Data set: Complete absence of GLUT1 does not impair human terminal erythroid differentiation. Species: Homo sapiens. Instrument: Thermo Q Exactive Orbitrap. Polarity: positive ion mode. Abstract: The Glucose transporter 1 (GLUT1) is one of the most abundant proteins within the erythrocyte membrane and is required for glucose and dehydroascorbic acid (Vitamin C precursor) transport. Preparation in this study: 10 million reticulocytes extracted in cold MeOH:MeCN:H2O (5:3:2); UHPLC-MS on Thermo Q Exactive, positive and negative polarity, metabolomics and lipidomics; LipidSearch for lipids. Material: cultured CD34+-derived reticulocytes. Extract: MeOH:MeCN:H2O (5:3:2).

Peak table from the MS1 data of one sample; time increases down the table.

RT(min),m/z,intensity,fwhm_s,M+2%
0.06,79.9974,8.0e3,13,-
0.07,141.0851,9.5e3,3,-
0.07,165.0911,6.9e3,4,-
0.07,103.0395,6.8e3,3,-
0.08,195.1010,1.3e4,9,-
0.08,444.0313,8.2e3,7,-
0.08,156.1019,6.9e3,5,-
0.09,211.1327,7.0e3,5,-
0.10,97.0100,1.5e4,9,-
0.10,155.9671,8.2e3,5,-
0.10,77.0019,8.2e3,6,-
0.10,131.0702,6.7e3,5,-
0.10,183.9619,6.3e3,3,-
0.11,101.0120,9.5e3,4,-
0.14,429.0882,9.4e3,7,-
0.14,135.0806,9.4e3,14,-
0.14,323.9960,6.7e3,6,-
0.14,217.1043,9.6e3,10,-
0.14,110.0717,8.9e3,4,-
0.14,356.0686,8.5e3,6,-
0.14,156.0768,8.4e3,2,-
0.14,96.0562,8.0e3,5,-
0.14,160.9649,7.8e3,12,-
0.15,72.0691,1.4e4,6,-
0.15,141.0851,1.2e4,5,-
0.15,89.0716,6.7e3,4,-
0.16,90.0090,1.5e4,4,-
0.17,195.1005,1.2e4,14,-
0.17,97.0766,9.0e3,4,-
0.17,113.0349,8.3e3,8,-
0.17,221.0842,6.7e3,9,-
0.17,313.2733,6.6e3,4,-
0.19,88.1128,7.6e3,7,-
0.20,90.0088,1.6e4,5,-
0.20,110.1049,6.3e3,3,-
0.21,113.9407,7.7e3,6,-
0.21,142.9910,7.4e3,6,-
0.21,179.1069,6.9e3,5,-
0.22,151.9496,1.4e4,15,-
0.22,162.0761,9.4e3,11,-
0.22,193.1224,8.7e3,9,-
0.22,129.9520,8.4e3,20,-
0.22,269.2472,7.2e3,4,-
0.23,183.1379,7.9e3,9,-
0.23,164.9300,6.7e3,7,-
0.23,152.9624,6.6e3,4,-
0.24,124.9566,7.6e3,4,-
0.25,151.1481,8.1e3,11,-
0.25,79.0550,7.3e3,5,-
0.25,95.0444,6.7e3,4,-
0.26,149.9528,2.2e4,15,-
0.26,97.9919,1.1e4,25,-
0.26,90.9773,9.3e3,22,-
0.26,324.2167,9.2e3,10,-
0.26,485.1123,8.4e3,6,-
0.26,178.0355,8.4e3,8,-
0.26,101.0121,7.5e3,5,-
0.26,282.2214,7.4e3,4,-
0.26,462.1464,6.0e3,8,-
0.26,90.0091,1.6e4,17,-
0.26,247.1661,8.5e3,8,-
0.26,116.9623,7.7e3,23,-
0.26,152.0706,7.3e3,5,-
0.26,164.0015,6.6e3,5,-
0.27,195.1010,1.5e4,15,-
0.27,163.0753,8.2e3,7,-
0.27,127.9722,8.2e3,24,-
0.27,129.9541,6.9e3,10,-
0.27,89.0716,6.2e3,3,-
0.28,102.9708,6.6e3,10,-
0.29,208.9819,8.4e3,30,-
0.29,97.0766,6.6e3,5,-
0.30,139.0502,8.6e3,18,-
0.30,153.9484,8.5e3,11,-
0.30,444.0313,7.5e3,7,-
0.30,195.1380,7.1e3,7,-
0.31,141.0852,8.9e3,5,-
0.31,156.0769,6.7e3,4,-
0.32,172.1695,7.6e3,16,-
0.33,112.0397,7.8e3,4,-
0.33,91.0549,6.6e3,6,-
0.33,429.0884,7.3e3,18,-
0.33,113.0349,6.9e3,5,-
0.33,429.0402,6.4e3,5,-
0.34,115.0391,7.8e3,20,-
0.34,186.0760,7.3e3,11,-
0.34,70.0741,6.2e3,4,-
0.35,145.1224,8.8e3,9,-
0.36,760.2197,7.9e3,17,-
0.38,88.1128,8.2e3,14,-
0.38,111.1173,7.2e3,11,-
0.38,596.1359,6.8e3,5,-
0.38,85.0516,6.6e3,4,-
0.38,101.0122,6.4e3,3,-
0.39,80.9486,2.1e4,18,-
0.39,259.1115,6.2e3,8,-
0.40,165.0911,8.5e3,23,-
0.41,86.5063,8.1e3,13,-
0.41,323.9960,7.0e3,10,-
0.41,538.1633,6.7e3,9,-
